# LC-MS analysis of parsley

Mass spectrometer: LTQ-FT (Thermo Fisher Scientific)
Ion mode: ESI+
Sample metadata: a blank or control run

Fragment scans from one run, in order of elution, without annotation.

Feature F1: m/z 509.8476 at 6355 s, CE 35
{"ions": [[391.9607, 90], [405.2251, 55], [406.0028, 999], [419.9745, 581], [421.8323, 112], [447.6994, 61], [451.0003, 784], [463.6798, 90], [466.5118, 105], [483.8127, 66], [491.8765, 191], [495.4755, 40], [500.3464, 66], [500.9770, 135]]}

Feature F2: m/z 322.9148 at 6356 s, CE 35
{"ions": [[173.7895, 15], [190.0639, 38], [192.9961, 15], [231.7870, 13], [235.0442, 22], [263.7611, 16], [264.9432, 37], [277.0403, 21], [278.8633, 43], [280.0717, 13], [284.9038, 21], [293.8685, 16], [304.0269, 95], [304.9849, 999], [307.9819, 14], [309.3335, 29], [313.3881, 51], [314.0300, 13], [322.9191, 60]]}

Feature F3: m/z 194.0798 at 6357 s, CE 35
{"ions": [[71.9317, 13], [107.8913, 19], [108.9154, 490], [109.9317, 18], [113.9816, 38], [120.0390, 16], [121.0312, 13], [122.9760, 73], [129.9654, 18], [136.9319, 999], [138.0127, 121], [149.0603, 152], [149.8456, 27], [151.1673, 16], [154.9221, 36], [165.1234, 412], [166.0772, 234], [175.8768, 14], [178.1033, 13], [179.1143, 38]]}

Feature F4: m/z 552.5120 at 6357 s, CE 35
{"ions": [[194.1317, 139], [377.7909, 150], [379.3225, 133], [406.2494, 262], [447.8890, 121], [449.9006, 83], [457.0672, 133], [461.9227, 204], [466.4902, 86], [478.8962, 140], [492.1828, 83], [493.5074, 370], [495.7615, 178], [496.4691, 194], [507.8212, 169], [510.1325, 472], [512.5999, 112], [516.0484, 344], [517.3926, 253], [528.4485, 111], [533.3763, 159], [534.3469, 999], [535.1758, 221], [537.4731, 475], [544.2285, 169]]}

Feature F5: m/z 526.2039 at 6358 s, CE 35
{"ions": [[230.1581, 149], [271.2937, 179], [301.2720, 149], [339.3378, 133], [370.3180, 195], [420.1080, 374], [421.9740, 393], [435.7849, 195], [449.8777, 163], [451.9267, 195], [466.7872, 133], [483.1364, 148], [484.7123, 225], [490.4211, 259], [492.6523, 212], [500.3295, 210], [503.2676, 287], [506.3783, 316], [507.9598, 999], [508.7062, 515], [517.0169, 405]]}

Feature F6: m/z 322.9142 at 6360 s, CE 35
{"ions": [[263.9181, 45], [264.9971, 31], [266.9874, 23], [275.9709, 18], [277.0484, 26], [281.2228, 15], [286.8348, 29], [288.1565, 18], [304.3161, 218], [305.0530, 999], [306.2073, 17], [307.3094, 17], [308.0580, 20], [313.0747, 22]]}

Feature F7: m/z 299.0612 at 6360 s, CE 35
{"ions": [[149.0381, 107], [198.9702, 188], [226.9595, 98], [229.2514, 116], [239.1529, 254], [256.9058, 277], [281.0903, 999]]}

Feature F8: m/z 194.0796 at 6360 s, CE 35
{"ions": [[108.9468, 477], [120.9568, 33], [122.9881, 89], [134.8855, 33], [136.9368, 999], [138.1837, 94], [149.0925, 186], [150.9485, 36], [165.0421, 870], [165.9883, 439], [176.0454, 33], [179.0721, 38]]}

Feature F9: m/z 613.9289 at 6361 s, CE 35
{"ions": [[433.7373, 255], [523.7901, 465], [527.0607, 413], [534.3320, 999], [554.9597, 308], [556.0700, 360], [568.2304, 335], [572.1873, 440], [591.7281, 282], [596.3077, 387]]}

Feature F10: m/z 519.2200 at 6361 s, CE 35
{"ions": [[376.9915, 70], [415.9535, 49], [419.4445, 37], [449.4819, 40], [459.7852, 99], [460.9907, 229], [475.0478, 69], [476.9020, 45], [478.1368, 44], [483.4533, 78], [488.7899, 147], [495.5250, 57], [501.2190, 999]]}

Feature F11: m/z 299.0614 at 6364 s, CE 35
{"ions": [[122.9339, 71], [147.9784, 98], [175.1162, 125], [213.0620, 100], [227.0967, 135], [237.8040, 98], [255.1786, 206], [257.1476, 308], [269.9040, 100], [280.9612, 999], [282.1119, 98]]}

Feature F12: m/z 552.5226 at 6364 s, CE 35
{"ions": [[358.2330, 131], [465.6994, 252], [476.8297, 185], [478.6928, 158], [492.2224, 395], [506.2104, 211], [509.5914, 279], [511.0189, 303], [516.5569, 330], [534.1840, 999], [535.2584, 777], [537.4882, 171], [543.6985, 264], [544.4886, 244]]}

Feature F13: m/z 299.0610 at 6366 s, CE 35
{"ions": [[253.8747, 71], [255.1926, 64], [256.8027, 58], [271.0591, 93], [274.9113, 64], [275.7066, 130], [277.7682, 78], [279.3118, 203], [281.1165, 999]]}

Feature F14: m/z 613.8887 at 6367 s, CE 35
{"ions": [[411.4927, 422], [524.6052, 217], [567.1529, 373], [589.3624, 484], [591.4495, 328], [595.8316, 999]]}

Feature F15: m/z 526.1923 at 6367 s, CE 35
{"ions": [[273.1443, 348], [288.1644, 323], [305.0725, 323], [403.3932, 271], [420.2896, 297], [464.9442, 323], [466.6579, 373], [481.9233, 272], [484.2655, 247], [493.3908, 247], [497.8785, 296], [504.8833, 677], [506.8422, 247], [507.7156, 950], [508.3318, 999], [511.4573, 322], [517.8986, 373]]}

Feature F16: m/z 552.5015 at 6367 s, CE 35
{"ions": [[396.8075, 145], [478.7668, 240], [490.8364, 200], [493.2477, 91], [506.0376, 719], [510.7952, 321], [516.1725, 384], [522.0817, 331], [524.8959, 212], [534.3198, 999]]}

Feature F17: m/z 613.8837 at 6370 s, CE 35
{"ions": [[307.3788, 393], [430.3174, 360], [457.1199, 591], [549.8237, 394], [577.9783, 999], [583.0522, 878], [584.4242, 839], [598.9817, 272], [601.8481, 757]]}

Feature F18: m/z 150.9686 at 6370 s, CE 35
{"ions": [[109.9950, 39], [123.0575, 112], [132.7958, 999]]}

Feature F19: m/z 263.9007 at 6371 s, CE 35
{"ions": [[219.0953, 17], [235.2411, 28], [245.9092, 999]]}

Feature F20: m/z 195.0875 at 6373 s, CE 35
{"ions": [[109.9422, 24], [138.0564, 999], [151.0130, 45], [163.0275, 16], [176.8547, 19]]}

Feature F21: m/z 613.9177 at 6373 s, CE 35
{"ions": [[413.1411, 614], [510.0727, 596], [539.7921, 967], [592.1910, 642], [595.6401, 999]]}

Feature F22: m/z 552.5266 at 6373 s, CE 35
{"ions": [[282.0873, 454], [446.0060, 284], [457.1467, 601], [462.0821, 943], [493.9812, 507], [494.7955, 369], [506.1696, 311], [509.3416, 398], [509.9513, 426], [510.8378, 456], [516.4874, 281], [522.1135, 311], [525.3370, 397], [533.6339, 999], [534.3125, 730], [534.9157, 483], [538.7859, 514], [543.8174, 294], [549.8554, 370]]}

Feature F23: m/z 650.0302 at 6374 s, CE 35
{"ions": [[562.7841, 430], [575.5773, 292], [579.3843, 429], [591.3646, 201], [607.4696, 377], [610.6160, 292], [621.2397, 224], [622.4002, 365], [625.8767, 610], [628.0826, 315], [631.7009, 450], [641.4857, 999]]}

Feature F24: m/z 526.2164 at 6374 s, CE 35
{"ions": [[288.2415, 354], [439.0912, 354], [451.4135, 500], [479.9835, 930], [482.1746, 463], [496.2767, 318], [509.0351, 999]]}

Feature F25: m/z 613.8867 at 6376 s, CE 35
{"ions": [[420.7826, 848], [487.4631, 651], [492.8858, 457], [553.2318, 626], [587.3669, 576], [595.3618, 999]]}

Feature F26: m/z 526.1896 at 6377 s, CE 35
{"ions": [[455.3154, 711], [465.1931, 518], [489.9556, 901], [508.2267, 999], [516.6775, 471]]}

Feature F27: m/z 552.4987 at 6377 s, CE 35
{"ions": [[287.4521, 551], [422.5496, 434], [479.0233, 940], [509.7768, 999], [534.5646, 626]]}

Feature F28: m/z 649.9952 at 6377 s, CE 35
{"ions": [[456.1302, 585], [546.9861, 732], [561.0302, 583], [562.8349, 821], [576.1169, 941], [590.3759, 999], [632.0073, 583]]}

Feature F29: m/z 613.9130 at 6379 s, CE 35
{"ions": [[212.9429, 673], [513.7431, 999], [531.2864, 674], [540.3801, 609], [569.4655, 796], [595.7466, 745]]}

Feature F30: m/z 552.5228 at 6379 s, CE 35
{"ions": [[454.0651, 385], [462.9986, 233], [478.8337, 200], [506.8952, 185], [507.9479, 554], [509.7805, 352], [517.5251, 217], [525.0909, 200], [530.8020, 199], [534.4667, 999], [543.2643, 706]]}

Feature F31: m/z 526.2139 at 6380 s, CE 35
{"ions": [[228.1118, 345], [288.3053, 421], [289.2134, 999], [373.6661, 451], [424.1783, 592], [453.8831, 308], [465.9584, 309], [480.0152, 618], [480.8995, 597], [482.8665, 450], [484.2731, 380], [507.4821, 350], [508.1203, 658], [516.5095, 310]]}

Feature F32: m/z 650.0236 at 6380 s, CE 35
{"ions": [[562.7835, 347], [632.2026, 999], [640.6205, 659]]}

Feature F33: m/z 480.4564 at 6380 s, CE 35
{"ions": [[373.8542, 515], [390.0544, 999], [416.8173, 329], [418.9772, 298], [420.8811, 700], [435.1341, 867], [436.0005, 565], [439.0376, 378], [467.2735, 269]]}

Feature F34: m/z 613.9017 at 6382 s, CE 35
{"ions": [[536.1548, 709], [554.7676, 367], [567.5113, 460], [593.3301, 999], [596.8412, 695], [604.3601, 739]]}

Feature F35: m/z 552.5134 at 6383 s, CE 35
{"ions": [[506.3035, 535], [510.3545, 999], [533.0634, 876], [536.8860, 673]]}

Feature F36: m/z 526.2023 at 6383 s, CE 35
{"ions": [[370.6522, 378], [393.6995, 492], [423.1599, 999], [454.3237, 340], [465.0839, 339], [480.1551, 504]]}

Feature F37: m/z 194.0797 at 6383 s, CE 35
{"ions": [[93.9629, 93], [109.0458, 694], [136.9621, 999], [165.0425, 553], [165.9568, 830]]}

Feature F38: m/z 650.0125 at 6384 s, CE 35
{"ions": [[592.8555, 222], [628.4257, 297], [631.1349, 519], [637.8255, 999]]}

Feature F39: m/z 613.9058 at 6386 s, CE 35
{"ions": [[394.5895, 577], [584.7808, 525], [597.9904, 999]]}

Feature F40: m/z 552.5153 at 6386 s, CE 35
{"ions": [[506.9156, 548], [508.0453, 444], [509.3988, 999], [523.6677, 603], [525.6185, 347], [534.2850, 547], [535.2852, 547]]}
